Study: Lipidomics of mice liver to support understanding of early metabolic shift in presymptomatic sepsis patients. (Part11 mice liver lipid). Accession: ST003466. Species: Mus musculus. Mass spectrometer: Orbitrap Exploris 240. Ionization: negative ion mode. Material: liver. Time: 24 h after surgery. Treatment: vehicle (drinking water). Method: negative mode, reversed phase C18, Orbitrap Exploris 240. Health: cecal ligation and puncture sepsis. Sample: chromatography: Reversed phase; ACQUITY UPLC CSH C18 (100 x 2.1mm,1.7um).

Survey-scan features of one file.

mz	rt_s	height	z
1025.507	442	1.8e5	1
884.518	442	1.6e5	-
1022.423	442	1.6e5	1
882.454	442	1.4e5	1
966.469	442	1.1e5	-
1029.443	442	1.0e5	1
249.978	443	3.9e5	-
235.926	443	2.4e5	-
239.949	443	2.4e5	-
225.897	443	1.6e5	-
1086.475	443	1.5e5	-
946.492	443	1.1e5	-
217.865	443	1.1e5	-
205.988	443	1.0e5	-
1040.487	443	9.5e4	1
1090.410	443	9.0e4	-
1017.487	443	8.0e4	-
1031.535	443	7.5e4	-
242.943	444	1.5e5	-
465.247	444	1.0e5	-
304.914	445	3.3e5	-
494.244	445	2.4e5	-
252.997	445	2.0e5	-
215.868	445	1.3e5	-
221.842	445	1.3e5	-
726.507	445	1.2e5	-
288.936	445	1.2e5	-
900.494	445	1.1e5	-
207.837	445	1.1e5	-
1092.494	445	1.0e5	1
879.593	445	9.1e4	-
254.956	445	8.8e4	-
222.028	445	7.9e4	-
372.901	445	7.6e4	-
341.049	445	2.3e5	-
219.845	445	2.0e5	-
204.974	445	1.2e5	-
512.166	445	1.2e5	-
502.138	445	1.1e5	-
1118.505	445	1.1e5	-
